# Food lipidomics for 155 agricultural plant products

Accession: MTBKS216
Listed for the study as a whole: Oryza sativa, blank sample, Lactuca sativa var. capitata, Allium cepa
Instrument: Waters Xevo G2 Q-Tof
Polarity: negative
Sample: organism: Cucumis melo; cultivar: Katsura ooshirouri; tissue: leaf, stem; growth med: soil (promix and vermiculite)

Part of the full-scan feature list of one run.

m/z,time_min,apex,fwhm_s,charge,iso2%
902.672,6.22,2.6e2,4,-,-
669.456,6.23,6.9e2,4,-,-
959.731,6.23,6.7e2,3,-,-
808.602,6.23,2.2e2,2,-,-
761.588,6.24,5.1e2,5,1,-
112.986,6.24,2.4e2,2,-,-
255.820,6.24,1.9e2,3,-,-
747.626,6.24,5.7e2,2,-,-
124.050,6.24,2.5e2,2,-,-
509.495,6.24,2.1e2,2,-,-
838.637,6.24,2.1e2,3,-,-
937.532,6.25,6.3e2,9,-,-
877.654,6.25,4.3e2,2,-,-
749.626,6.25,3.3e2,2,-,-
697.477,6.25,3.1e2,2,-,-
983.752,6.25,2.0e2,2,-,-
795.623,6.25,5.1e2,5,-,-
1439.905,6.25,3.8e2,8,-,-
766.612,6.25,3.0e2,2,-,-
160.841,6.25,3.0e2,5,-,-
123.053,6.25,2.5e2,3,-,-
732.450,6.25,2.5e2,3,-,-
944.735,6.26,6.6e2,2,-,-
796.640,6.26,4.0e2,3,-,-
101.933,6.26,3.3e2,1,-,-
1440.882,6.26,2.1e2,3,-,-
144.878,6.26,3.7e2,1,-,-
951.632,6.26,3.4e2,1,-,-
320.721,6.26,2.0e2,3,-,-
749.619,6.26,6.6e2,3,-,-
960.743,6.26,3.5e2,4,-,-
748.622,6.27,7.2e2,3,-,-
221.841,6.27,2.2e2,4,-,-
795.636,6.27,6.2e2,2,-,-
106.041,6.27,3.3e2,2,-,-
148.054,6.27,2.4e2,2,-,-
937.546,6.28,5.0e2,3,-,-
601.526,6.28,3.6e2,4,-,-
903.680,6.28,3.4e2,3,-,-
934.716,6.28,3.2e2,4,-,-
127.051,6.28,2.6e2,2,-,-
588.507,6.28,2.6e2,1,-,-
887.686,6.28,6.9e2,5,-,-
671.466,6.29,4.2e2,1,-,-
842.654,6.29,4.1e2,3,-,-
691.437,6.29,4.8e2,3,-,-
694.447,6.29,3.3e2,4,-,-
670.451,6.30,6.1e2,6,-,-
854.662,6.30,4.0e2,3,1,-
695.464,6.30,4.0e2,5,-,-
826.647,6.30,3.1e2,2,-,-
697.495,6.31,4.3e2,2,1,-
877.651,6.31,3.5e2,3,-,-
692.439,6.32,2.4e2,2,-,-
219.848,6.32,3.0e2,5,-,-
144.883,6.32,4.7e2,3,-,-
842.612,6.32,2.8e2,2,-,-
180.859,6.32,2.8e2,2,-,-
696.477,6.32,2.4e2,3,-,-
602.522,6.32,2.0e2,2,-,-
124.054,6.33,3.2e2,2,-,-
691.442,6.34,5.2e2,2,-,-
121.038,6.34,2.5e2,2,-,-
693.461,6.35,5.5e2,3,-,-
871.565,6.35,3.8e2,2,-,-
842.656,6.35,2.6e2,3,-,-
1055.784,6.35,2.9e2,4,-,-
320.716,6.35,2.6e2,3,-,-
123.054,6.35,2.4e2,4,-,-
127.052,6.35,2.3e2,2,-,-
800.554,6.36,3.0e2,5,-,-
1047.750,6.36,2.9e2,3,-,-
868.608,6.36,2.0e2,1,-,-
875.665,6.36,3.3e2,1,-,-
726.657,6.36,5.8e2,2,-,-
828.650,6.36,5.7e2,5,-,-
743.658,6.36,3.1e2,3,-,-
902.674,6.37,3.2e2,2,-,-
115.919,6.37,2.4e2,2,-,-
299.205,6.37,4.5e2,6,-,-
133.038,6.37,2.5e2,2,-,-
134.895,6.37,2.4e2,5,-,-
939.541,6.38,2.5e2,3,-,-
875.658,6.38,3.4e2,3,-,-
871.642,6.38,3.2e2,2,-,-
911.702,6.38,1.9e2,2,-,-
671.464,6.39,7.1e2,11,-,-
219.844,6.39,5.5e2,5,-,-
716.632,6.39,5.4e2,2,-,-
695.470,6.39,4.0e2,3,-,-
136.052,6.39,3.5e2,2,-,-
159.977,6.39,2.8e2,6,-,-
802.551,6.39,2.4e2,3,-,-
1463.904,6.39,2.2e2,2,-,-
757.690,6.39,2.4e2,2,-,-
144.886,6.39,2.2e2,2,-,-
773.668,6.39,5.6e2,2,-,-
322.715,6.39,4.1e2,2,-,-
912.705,6.39,2.9e2,1,-,-
732.450,6.39,2.9e2,1,-,-
902.663,6.39,2.8e2,4,-,-
756.677,6.40,5.6e2,1,-,-
586.507,6.40,5.0e2,2,-,-
938.531,6.40,4.0e2,3,-,-
142.882,6.40,2.3e2,1,-,-
853.660,6.40,2.2e2,3,-,-
951.520,6.41,5.0e2,4,-,-
744.665,6.41,2.9e2,2,-,-
693.455,6.41,5.8e2,3,-,-
692.452,6.41,2.8e2,2,-,-
255.825,6.41,2.1e2,4,-,-
180.841,6.42,7.1e2,9,-,-
746.644,6.42,3.8e2,6,-,-
916.697,6.42,2.8e2,2,-,-
136.044,6.42,2.0e2,2,-,-
691.430,6.42,4.7e2,4,-,-
255.819,6.42,3.0e2,5,-,-
716.636,6.42,2.6e2,3,-,-
122.039,6.42,2.6e2,3,-,-
1090.734,6.43,3.6e2,2,-,-
841.664,6.43,2.5e2,2,-,-
1008.781,6.44,3.0e2,2,-,-
1084.779,6.44,1.9e2,4,-,-
199.807,6.44,7.1e2,6,-,-
758.655,6.44,3.0e2,4,-,-
101.933,6.44,2.3e2,7,-,-
854.647,6.44,2.1e2,3,-,-
1068.761,6.45,4.6e2,3,-,-
144.882,6.45,3.3e2,5,-,-
694.444,6.45,3.1e2,1,-,-
938.503,6.45,2.7e2,2,-,-
603.532,6.45,2.1e2,3,-,-
756.452,6.45,3.6e2,3,-,-
768.668,6.45,3.4e2,5,-,-
576.511,6.45,2.3e2,2,-,-
693.459,6.46,5.9e2,2,-,-
728.635,6.46,5.3e2,4,-,-
756.650,6.46,4.0e2,3,-,-
730.631,6.46,3.5e2,3,-,-
1103.718,6.46,2.7e2,3,-,-
852.643,6.46,6.5e2,4,-,-
123.059,6.46,4.5e2,1,-,-
873.684,6.46,3.6e2,2,-,-
691.443,6.46,3.6e2,4,-,-
937.543,6.47,5.8e2,3,-,-
670.453,6.47,4.7e2,6,-,-
951.510,6.47,2.8e2,3,1,-
696.480,6.48,2.5e2,1,-,-
769.676,6.48,2.3e2,4,-,-
123.054,6.48,2.1e2,2,-,-
697.490,6.48,3.1e2,2,-,-
939.536,6.48,2.2e2,4,-,-
144.878,6.49,3.9e2,1,-,-
221.840,6.49,3.0e2,1,-,-
137.008,6.49,2.1e2,3,-,-
695.469,6.49,6.5e2,5,-,-
873.692,6.49,4.8e2,2,-,-
219.847,6.49,3.7e2,2,-,-
785.673,6.49,2.9e2,1,-,-
157.055,6.50,2.4e2,2,-,-
754.432,6.50,2.1e2,3,-,-
106.043,6.50,2.1e2,3,-,-
255.821,6.50,2.7e2,3,-,-
885.682,6.50,5.2e2,1,-,-
130.040,6.50,2.5e2,2,-,-
692.440,6.51,3.5e2,2,-,-
672.476,6.51,3.5e2,5,-,-
124.049,6.51,2.7e2,5,-,-
107.025,6.51,2.5e2,3,-,-
148.058,6.51,2.4e2,2,-,-
890.681,6.51,2.0e2,3,-,-
866.667,6.52,5.1e2,6,-,-
136.051,6.52,3.4e2,1,-,-
694.452,6.52,3.3e2,5,-,-
523.512,6.52,2.6e2,3,-,-
697.483,6.52,2.2e2,3,-,-
767.430,6.52,2.0e2,3,-,-
121.038,6.52,2.2e2,2,-,-
671.470,6.52,6.1e2,2,-,-
885.689,6.52,4.7e2,3,-,-
696.468,6.52,3.4e2,3,-,-
1032.779,6.52,3.1e2,1,-,-
902.685,6.52,2.4e2,3,-,-
875.668,6.53,2.1e2,4,-,-
732.437,6.53,2.6e2,3,-,-
255.826,6.54,3.5e2,2,-,-
121.042,6.54,2.9e2,2,-,-
197.081,6.54,2.5e2,2,-,-
885.679,6.55,6.2e2,2,-,-
523.520,6.55,3.4e2,3,-,-
764.616,6.55,5.1e2,5,1,-
142.883,6.55,4.5e2,3,-,-
868.614,6.55,2.7e2,4,-,-
615.550,6.55,2.9e2,2,-,-
134.896,6.55,2.5e2,3,-,-
322.719,6.56,2.7e2,1,-,-
691.441,6.57,6.0e2,5,-,-
320.720,6.57,2.9e2,2,-,-
148.051,6.57,2.7e2,2,-,-
144.883,6.57,2.4e2,2,-,-
697.490,6.58,2.8e2,2,-,-
130.039,6.58,2.8e2,1,-,-
954.600,6.58,2.4e2,3,-,-
121.039,6.59,3.1e2,2,-,-
322.715,6.59,3.0e2,2,-,-
299.202,6.59,5.5e2,1,-,-
693.451,6.60,5.5e2,14,-,-
1445.956,6.60,3.5e2,2,-,-
123.057,6.60,2.9e2,2,-,-
146.969,6.60,2.3e2,2,-,-
148.055,6.60,2.4e2,2,-,-
939.563,6.60,2.0e2,2,-,-
127.049,6.60,2.2e2,3,-,-
747.489,6.61,2.8e2,2,-,-
1445.929,6.61,4.8e2,3,-,-
691.438,6.61,4.1e2,1,-,-
899.701,6.61,2.8e2,3,-,-
144.885,6.62,2.3e2,3,-,-
101.936,6.62,2.2e2,4,-,-
106.042,6.62,2.2e2,3,-,-
466.470,6.63,4.6e2,1,-,-
696.474,6.63,2.8e2,2,-,-
320.713,6.63,4.0e2,2,-,-
1059.791,6.63,2.6e2,3,-,-
757.670,6.63,4.6e2,3,1,-
730.651,6.63,3.0e2,4,-,-
148.052,6.63,2.3e2,3,-,-
115.922,6.63,2.2e2,3,-,-
1442.919,6.64,2.2e2,4,-,-
545.491,6.64,2.2e2,2,-,-
219.844,6.64,2.9e2,3,-,-
124.051,6.64,2.3e2,3,-,-
1465.917,6.64,2.0e2,3,-,-
765.625,6.64,2.0e2,2,-,-
691.432,6.65,5.5e2,2,-,-
533.497,6.65,5.4e2,5,-,-
1446.951,6.65,3.4e2,3,-,-
1058.816,6.65,2.2e2,3,-,-
123.057,6.65,2.1e2,2,-,-
868.613,6.65,2.1e2,2,-,-
694.471,6.65,2.9e2,3,-,-
1057.791,6.65,2.1e2,6,-,-
769.380,6.65,3.9e2,2,-,-
951.514,6.65,2.9e2,3,-,-
982.761,6.66,4.2e2,3,-,-
672.472,6.66,3.2e2,2,-,-
1418.901,6.66,2.6e2,3,-,-
742.677,6.66,2.3e2,2,-,-
537.539,6.66,2.3e2,3,-,-
542.536,6.66,6.6e2,5,-,-
879.682,6.66,4.4e2,3,-,-
697.483,6.66,2.9e2,3,-,-
937.543,6.67,5.9e2,5,-,-
1445.944,6.67,5.9e2,2,-,-
889.699,6.67,5.2e2,5,-,-
904.689,6.67,4.9e2,4,-,-
693.464,6.68,4.7e2,3,-,-
324.714,6.68,2.6e2,3,-,-
694.450,6.68,5.2e2,2,-,-
534.502,6.68,2.2e2,6,-,-
890.713,6.69,2.9e2,3,-,-
939.535,6.69,2.8e2,5,-,-
752.687,6.69,2.7e2,2,-,-
939.551,6.70,2.8e2,2,-,-
1446.923,6.70,2.8e2,4,-,-
159.981,6.70,2.5e2,4,-,-
734.466,6.70,2.5e2,1,-,-
696.457,6.70,2.4e2,3,-,-
148.051,6.70,2.4e2,3,-,-
107.027,6.70,2.0e2,4,-,-
800.541,6.71,3.3e2,2,-,-
913.709,6.71,2.5e2,2,-,-
134.036,6.71,2.0e2,3,-,-
691.443,6.71,4.8e2,4,-,-
672.467,6.71,3.2e2,5,-,-
219.841,6.71,2.3e2,2,-,-
136.053,6.71,2.0e2,3,-,-
123.019,6.71,2.0e2,2,-,-
144.884,6.72,3.0e2,2,-,-
119.024,6.72,2.5e2,1,-,-
670.455,6.72,6.4e2,4,-,-
124.051,6.72,2.8e2,4,-,-
120.057,6.72,2.7e2,2,-,-
1418.944,6.72,2.1e2,2,-,-
255.824,6.72,2.2e2,2,-,-
671.460,6.73,6.8e2,3,-,-
754.425,6.73,4.3e2,3,-,-
144.882,6.73,3.0e2,6,-,-
887.694,6.73,4.8e2,1,-,-
142.883,6.73,3.3e2,3,-,-
1441.910,6.73,2.5e2,2,-,-
199.808,6.74,5.1e2,4,-,-
123.057,6.74,3.5e2,1,-,-
692.435,6.74,2.8e2,3,-,-
693.459,6.75,5.4e2,3,-,-
868.615,6.75,4.6e2,1,-,-
697.487,6.75,3.5e2,3,-,-
322.713,6.75,3.0e2,2,-,-
952.532,6.75,2.7e2,5,-,-
1445.955,6.75,5.9e2,3,-,-
299.211,6.75,3.6e2,3,-,-
938.534,6.75,3.3e2,1,-,-
159.976,6.75,3.2e2,2,-,-
320.725,6.75,2.2e2,1,-,-
106.041,6.75,3.3e2,3,-,-
763.602,6.75,2.1e2,5,-,-
180.843,6.76,7.1e2,3,-,-
880.676,6.76,5.4e2,5,-,-
672.476,6.76,3.9e2,2,-,-
122.035,6.76,2.4e2,1,-,-
159.976,6.76,3.2e2,2,-,-
1441.917,6.76,2.2e2,1,-,-
695.465,6.77,6.4e2,2,-,-
848.607,6.78,5.7e2,3,1,20
219.850,6.78,4.2e2,4,-,-
881.690,6.78,3.3e2,5,-,-
563.538,6.78,2.9e2,2,-,-
187.940,6.78,2.3e2,2,-,-
123.055,6.78,1.9e2,2,-,-
692.446,6.78,3.0e2,2,-,-
754.426,6.78,2.2e2,5,-,-
756.438,6.79,2.2e2,3,-,-
299.204,6.79,4.6e2,7,-,-
322.713,6.79,3.8e2,2,-,-
1419.912,6.79,2.5e2,3,-,-
693.448,6.80,7.2e2,4,-,-
789.393,6.80,3.1e2,1,-,-
136.055,6.80,2.9e2,2,-,-
182.835,6.80,1.9e2,2,-,-
221.844,6.80,2.4e2,1,-,-
939.536,6.80,2.3e2,3,-,-
255.828,6.80,2.8e2,2,-,-
533.503,6.81,6.7e2,1,-,-
673.478,6.81,1.9e2,2,-,-
691.437,6.81,4.7e2,5,-,-
534.497,6.81,3.1e2,3,-,-
142.884,6.81,2.9e2,3,-,-
1033.786,6.82,4.8e2,2,-,-
1441.915,6.82,3.0e2,2,-,-
1035.774,6.83,4.8e2,3,-,-
144.884,6.83,2.8e2,3,-,-
563.548,6.83,2.1e2,2,-,-
255.821,6.83,3.0e2,2,-,-
954.531,6.83,2.0e2,5,-,-
221.843,6.84,3.9e2,2,-,-
1034.813,6.84,3.6e2,4,-,-
937.532,6.84,3.5e2,2,-,-
322.721,6.84,2.1e2,2,-,-
693.453,6.85,5.3e2,2,1,-
299.201,6.85,5.2e2,2,-,-
1444.950,6.85,5.1e2,6,-,-
533.501,6.85,5.1e2,2,-,-
1034.793,6.85,4.2e2,4,1,-
870.622,6.85,2.0e2,3,-,-
868.682,6.85,4.4e2,2,-,-
123.060,6.85,3.3e2,3,-,-
121.028,6.85,2.7e2,2,-,-
1442.920,6.85,2.3e2,2,-,-
1419.946,6.85,4.7e2,3,-,-
136.048,6.85,3.8e2,1,-,-
124.052,6.85,2.4e2,2,-,-
121.037,6.85,2.0e2,2,-,-
697.484,6.86,3.3e2,1,-,-
127.049,6.86,3.0e2,3,-,-
123.053,6.86,2.0e2,4,-,-
692.452,6.86,2.2e2,3,-,-
1447.957,6.87,5.1e2,7,1,-
1420.932,6.87,2.8e2,3,-,-
1441.912,6.87,2.4e2,2,-,-
134.038,6.87,2.2e2,5,-,-
481.496,6.87,6.4e2,2,-,-
672.473,6.87,4.4e2,1,-,-
144.879,6.87,4.1e2,2,-,-
106.042,6.87,2.2e2,5,-,-
134.896,6.88,3.0e2,1,-,-
107.026,6.88,2.2e2,3,-,-
695.467,6.88,4.7e2,5,-,-
763.600,6.88,3.8e2,5,-,-
322.715,6.88,3.5e2,3,-,-
552.551,6.88,3.4e2,1,-,-
673.487,6.88,2.5e2,4,-,-
199.807,6.88,4.0e2,3,-,-
727.404,6.88,2.3e2,1,-,-
672.472,6.89,4.3e2,3,-,-
756.454,6.89,2.1e2,2,1,-
696.458,6.90,2.6e2,4,-,-
951.520,6.91,2.5e2,2,-,-
937.541,6.91,2.7e2,2,-,-
694.467,6.91,2.6e2,1,-,-
293.176,6.91,2.9e2,2,-,-
221.842,6.92,2.7e2,5,-,-
925.602,6.92,2.0e2,3,-,-
865.632,6.93,4.4e2,3,-,-
533.493,6.93,3.6e2,3,-,-
1419.934,6.94,4.7e2,4,-,-
1443.951,6.94,3.3e2,2,-,-
134.895,6.94,2.2e2,2,-,-
130.040,6.95,2.3e2,1,-,-
692.446,6.95,2.0e2,2,-,-
695.470,6.95,4.9e2,5,-,-
